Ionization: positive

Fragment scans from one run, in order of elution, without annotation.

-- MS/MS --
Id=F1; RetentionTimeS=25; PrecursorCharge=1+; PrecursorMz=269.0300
    80.9480 52
    96.9574 9
    136.0628 3
    140.9831 7
    149.0186 10
    164.9185 18
    164.9306 9
    182.9109 9
    182.9941 52
    201.0045 100
    227.0204 4

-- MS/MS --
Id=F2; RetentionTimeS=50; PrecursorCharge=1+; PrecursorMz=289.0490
    56.9652 4
    84.9596 7
    90.9767 7
    174.0225 5
    192.0332 9
    206.0486 3
    215.0494 10
    217.0649 23
    233.0596 4
    235.0758 11
    237.9086 4
    243.0435 8
    261.0544 100
    262.0607 6
    279.0648 37

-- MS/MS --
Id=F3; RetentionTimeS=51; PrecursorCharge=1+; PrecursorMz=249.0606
    84.9597 12
    103.0184 3
    117.9874 5
    192.9105 15
    203.9379 3
    210.9206 4
    220.9059 3
    226.9237 6
    226.9552 5
    249.0609 100

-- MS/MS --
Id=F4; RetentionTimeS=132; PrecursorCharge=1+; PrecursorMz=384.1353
    180.0017 3
    191.0487 18
    192.0560 37
    212.1043 12
    281.0712 6
    297.0663 100
    310.0997 5
    384.1339 5

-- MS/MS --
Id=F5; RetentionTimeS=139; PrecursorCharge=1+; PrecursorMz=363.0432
    84.9600 7
    180.0443 7
    198.0550 7
    208.0395 29
    226.0503 17
    232.9280 3
    250.9386 3
    271.0882 6
    317.0370 9
    335.0478 39
    353.0596 100
    354.0620 9
    363.0434 61

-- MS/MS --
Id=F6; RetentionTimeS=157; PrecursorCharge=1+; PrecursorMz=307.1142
    130.9281 5
    138.0210 7
    274.9053 14
    292.9177 8
    303.1819 6
    307.1161 100

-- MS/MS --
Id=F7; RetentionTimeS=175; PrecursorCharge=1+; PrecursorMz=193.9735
    58.0656 32
    107.0490 4
    135.0439 100

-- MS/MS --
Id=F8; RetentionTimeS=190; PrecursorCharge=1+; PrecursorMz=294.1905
    68.9651 6
    90.9766 53
    113.0598 100
    158.9643 10
    164.9204 42
    210.0139 7
    252.9546 8
    271.0454 10

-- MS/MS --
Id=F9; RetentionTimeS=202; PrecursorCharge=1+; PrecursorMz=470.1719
    93.0623 3
    140.0675 4
    191.0489 41
    192.0570 22
    239.8007 3
    266.8243 4
    298.1405 6
    367.1092 18
    383.1035 100
    384.1063 16
    396.1376 6
    420.2648 4
    470.1709 6

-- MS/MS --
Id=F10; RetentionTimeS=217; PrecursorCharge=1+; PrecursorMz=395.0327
    349.0268 7
    352.0155 4
    355.0431 4
    367.0384 70
    368.0396 5
    370.0251 10
    385.0489 100
    386.0511 10

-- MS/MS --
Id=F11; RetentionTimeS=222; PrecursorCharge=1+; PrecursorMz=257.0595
    56.9654 7
    84.9599 7
    89.0598 4
    140.0680 20
    176.9387 9
    193.0164 9
    204.9336 6
    211.0278 100
    212.0317 6
    229.0383 49
    232.9282 13
    234.0445 8
    250.9379 8

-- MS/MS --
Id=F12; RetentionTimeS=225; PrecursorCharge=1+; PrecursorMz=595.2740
    536.2354 14
    554.2461 100
    555.2484 18
    572.2584 3

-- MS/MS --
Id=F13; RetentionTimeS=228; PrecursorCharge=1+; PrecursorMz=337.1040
    221.0174 7
    337.1043 100

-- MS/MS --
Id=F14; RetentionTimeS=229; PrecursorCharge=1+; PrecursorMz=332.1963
    105.0335 6
    105.0698 5
    124.0865 4
    131.0866 4
    135.0024 33
    148.0751 4
    149.0597 100
    150.0635 5
    161.0713 4
    174.0912 4
    254.1649 15
    287.1372 5
    300.1700 66
    301.1722 5
    315.1331 7

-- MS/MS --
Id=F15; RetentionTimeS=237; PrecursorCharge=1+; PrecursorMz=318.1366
    151.1118 100
    152.1152 5
    224.9411 3
    241.0966 11
    287.1017 3
    318.1367 11

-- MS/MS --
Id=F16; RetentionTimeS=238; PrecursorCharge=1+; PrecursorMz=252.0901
    56.9653 8
    59.0496 4
    80.9481 12
    103.0381 4
    182.9462 4
    203.0950 31
    210.9506 4
    221.1061 17
    229.0744 39
    247.0853 100
    248.0895 6

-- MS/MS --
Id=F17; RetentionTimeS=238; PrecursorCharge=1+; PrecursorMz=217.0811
    62.9822 7
    80.9481 53
    90.9764 9
    104.8718 6
    119.0489 24
    157.0253 21
    175.1118 25
    176.9723 8
    217.0817 100

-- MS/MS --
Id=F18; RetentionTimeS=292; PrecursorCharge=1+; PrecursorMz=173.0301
    72.0811 4
    86.0964 4
    99.0031 9
    107.9504 3
    122.0191 55
    130.0395 7
    130.9666 6
    131.9297 4
    132.0035 16
    148.9771 11
    149.9404 11
    150.0141 100

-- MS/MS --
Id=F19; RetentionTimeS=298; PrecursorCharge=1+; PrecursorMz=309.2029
    59.0496 11
    79.0545 5
    81.0704 6
    90.9769 14
    110.0775 6
    114.8696 6
    300.7279 7
    309.2010 100

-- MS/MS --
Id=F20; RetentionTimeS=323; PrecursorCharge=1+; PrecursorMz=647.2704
    115.0387 6
    255.1124 13
    267.1118 4
    271.1068 5
    299.1095 4
    299.1384 100
    300.1426 4
    327.1332 4
    329.1523 4
    364.1595 4
    441.1650 7
    443.1835 11
    527.6635 4
    647.2736 3

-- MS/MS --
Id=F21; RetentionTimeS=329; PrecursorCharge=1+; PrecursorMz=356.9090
    85.0285 5
    90.9767 100
    220.9347 60
    288.9217 17
    338.2686 4

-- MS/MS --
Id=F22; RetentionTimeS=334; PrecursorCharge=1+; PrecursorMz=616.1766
    59.0496 8
    90.9765 9
    206.8863 6
    220.9342 8
    498.1482 8
    557.1627 42
    616.1777 100

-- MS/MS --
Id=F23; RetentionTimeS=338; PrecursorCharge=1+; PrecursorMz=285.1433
    62.9821 100
    88.9975 5
    104.9924 12
    119.0490 5
    132.9868 6
    285.1432 83

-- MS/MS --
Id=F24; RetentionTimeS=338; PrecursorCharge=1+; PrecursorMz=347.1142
    80.9481 15
    90.9767 8
    124.9522 100
    142.9628 78
    287.0924 60
    305.1027 15
    347.1157 11

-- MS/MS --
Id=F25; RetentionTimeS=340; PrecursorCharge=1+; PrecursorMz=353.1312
    62.9821 34
    80.9481 5
    90.9767 11
    285.1432 100
    286.1451 7

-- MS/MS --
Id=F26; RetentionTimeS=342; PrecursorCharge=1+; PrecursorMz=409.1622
    80.9479 40
    90.9766 23
    220.9346 5
    256.8283 4
    391.1505 17
    409.1623 100

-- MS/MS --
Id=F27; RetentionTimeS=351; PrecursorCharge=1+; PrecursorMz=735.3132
    184.0731 10
    379.1518 100
    380.1555 10

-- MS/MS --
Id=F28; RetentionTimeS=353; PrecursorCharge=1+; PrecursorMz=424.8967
    90.9766 100
    220.9346 53
    288.9214 33

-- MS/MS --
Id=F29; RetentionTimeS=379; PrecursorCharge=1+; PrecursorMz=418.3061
    90.0549 24
    114.0661 3
    132.0767 100
    418.3063 22

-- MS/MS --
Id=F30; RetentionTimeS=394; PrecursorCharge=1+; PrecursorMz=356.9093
    90.9766 100
    220.9347 67
    288.9210 23

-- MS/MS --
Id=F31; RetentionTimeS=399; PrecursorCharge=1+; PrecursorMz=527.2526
    84.9596 19
    319.1943 14
    333.2098 45
    334.2142 4
    337.2052 27
    338.2109 3
    345.2108 10
    351.2209 37
    361.2053 100
    362.2090 12
    363.2199 4
    379.2157 63
    380.2191 4
    391.2154 11
    393.2310 12

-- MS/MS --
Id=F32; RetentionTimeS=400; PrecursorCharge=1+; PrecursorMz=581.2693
    62.9824 6
    104.1070 12
    104.9922 100
    116.9927 8
    128.0782 6
    139.9094 6
    140.0682 50
    224.9310 5
    373.2130 13
    384.2929 6
    387.2277 15
    394.1077 8
    415.2225 50
    513.2837 38

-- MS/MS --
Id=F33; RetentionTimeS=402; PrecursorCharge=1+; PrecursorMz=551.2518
    53.0212 5
    84.9597 8
    90.9767 8
    93.0869 6
    119.0484 7
    220.9348 7
    236.1585 6
    343.1946 51
    357.2102 32
    369.2099 7
    385.2049 100

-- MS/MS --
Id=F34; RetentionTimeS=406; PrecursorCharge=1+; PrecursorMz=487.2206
    73.9949 4
    90.9767 26
    104.9924 5
    112.0505 38
    116.9920 6
    146.9816 34
    166.7944 5
    176.9926 22
    220.9340 5
    288.8697 6
    288.9227 6
    315.8676 6
    341.3048 6
    350.8915 18
    370.2090 5
    448.8932 6
    459.1248 6
    462.6895 5
    487.2202 100

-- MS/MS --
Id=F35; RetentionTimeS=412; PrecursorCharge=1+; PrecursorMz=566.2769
    53.0728 3
    61.0123 4
    88.0727 4
    90.9766 11
    108.9050 4
    123.8336 4
    146.1049 5
    154.9419 8
    158.9643 19
    166.9626 5
    172.9527 24
    190.9624 7
    197.9841 6
    210.9678 9
    226.9519 23
    228.9790 21
    459.2182 18
    477.2293 100
    495.2358 7
    520.2746 39

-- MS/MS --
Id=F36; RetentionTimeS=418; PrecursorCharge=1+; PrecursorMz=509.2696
    90.9767 7
    104.1069 3
    104.9923 100
    105.0699 20
    116.9923 8
    135.0027 6
    343.2211 11
    367.3207 5
    441.2835 15

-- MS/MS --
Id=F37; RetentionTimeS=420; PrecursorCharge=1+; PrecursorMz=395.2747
    67.0545 6
    90.9764 11
    129.9871 12
    149.0967 6
    166.1749 7
    201.1670 7
    395.2742 100

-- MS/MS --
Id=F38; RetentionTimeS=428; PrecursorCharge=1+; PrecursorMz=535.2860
    64.9778 6
    104.9923 100
    105.0709 3
    116.9923 6
    135.0027 6
    194.9354 13
    262.9205 26
    343.6978 3
    369.2395 13
    467.2946 8

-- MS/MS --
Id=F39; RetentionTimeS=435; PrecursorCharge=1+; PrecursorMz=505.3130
    51.0203 3
    90.9764 6
    105.0699 32
    150.1087 4
    163.0647 5
    202.1071 39
    220.9337 4
    299.2064 4
    437.2039 71
    438.2066 9
    505.3137 100

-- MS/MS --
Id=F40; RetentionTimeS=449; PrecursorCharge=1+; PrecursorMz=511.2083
    391.1524 2
    511.2091 100

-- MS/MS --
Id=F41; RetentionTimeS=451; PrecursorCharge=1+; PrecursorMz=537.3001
    90.9766 19
    104.9923 100
    105.0701 4
    116.9924 11
    135.0027 11
    207.0236 4
    329.2422 29
    343.2601 15
    371.2538 28
    372.2564 4
    457.3536 3
    469.3120 19

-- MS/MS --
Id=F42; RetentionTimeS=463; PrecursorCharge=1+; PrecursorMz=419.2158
    86.0964 9
    251.0474 3
    347.1960 100
    348.1997 5
    419.2167 73

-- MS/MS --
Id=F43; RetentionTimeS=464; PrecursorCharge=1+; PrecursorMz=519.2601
    80.0892 2
    90.9767 4
    104.1069 13
    116.0928 2
    124.0416 2
    184.0735 3
    196.9947 3
    250.2759 2
    251.0466 4
    307.1090 8
    363.1722 10
    364.1745 3
    375.0583 3
    406.9981 2
    459.2497 3
    475.3115 3
    519.2605 100

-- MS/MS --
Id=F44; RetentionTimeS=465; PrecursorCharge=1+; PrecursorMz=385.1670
    131.0001 20
    140.9843 48
    143.0003 24
    153.9924 17
    155.0003 24
    157.0159 15
    167.0000 40
    169.0157 37
    170.9952 22
    174.9902 52
    177.0210 25
    181.0159 20
    183.0315 21
    185.0108 15
    186.9904 26
    189.0056 100
    191.0005 18
    191.0362 17
    195.0321 16
    197.0107 18
    203.0211 13
    205.0158 24
    207.0318 16
    209.0110 24
    211.0265 25
    215.0212 23
    223.0263 17
    237.0423 16

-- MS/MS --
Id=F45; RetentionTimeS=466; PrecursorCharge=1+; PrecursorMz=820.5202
    86.0964 36
    124.9998 6
    146.9816 23
    162.9556 11
    184.0733 100
    185.0759 4

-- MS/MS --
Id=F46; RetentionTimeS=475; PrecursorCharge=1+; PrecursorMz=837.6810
    60.0812 3
    86.0965 25
    87.0996 3
    124.9998 6
    146.9817 15
    184.0733 100
    185.0769 19
    186.0777 9

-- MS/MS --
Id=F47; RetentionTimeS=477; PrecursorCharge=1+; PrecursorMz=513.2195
    373.2115 84
    374.2137 11
    445.2326 100
    446.2357 18

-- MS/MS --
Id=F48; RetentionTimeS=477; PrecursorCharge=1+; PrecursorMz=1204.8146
    57.0705 4
    81.0701 4
    86.0966 50
    109.1007 3
    146.9818 100
    184.0734 11
    621.4876 21
    745.4800 3
    804.5452 9

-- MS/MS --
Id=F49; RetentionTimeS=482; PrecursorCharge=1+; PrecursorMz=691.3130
    57.9997 3
    70.0887 4
    76.9686 3
    86.0963 5
    181.0262 4
    184.0736 70
    185.0778 6
    310.6844 4
    390.9678 4
    433.2498 4
    475.8391 4
    505.9261 5
    674.1847 4
    676.0499 4
    691.3163 100

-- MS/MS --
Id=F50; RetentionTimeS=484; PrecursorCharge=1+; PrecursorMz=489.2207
    58.0757 4
    58.9193 4
    64.0437 3
    73.8957 4
    131.1715 4
    349.2119 56
    350.2140 5
    421.2328 100
    422.2355 17

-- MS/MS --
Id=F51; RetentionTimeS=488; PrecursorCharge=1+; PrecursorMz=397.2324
    116.9922 4
    325.2113 77
    326.2143 8
    397.2328 100
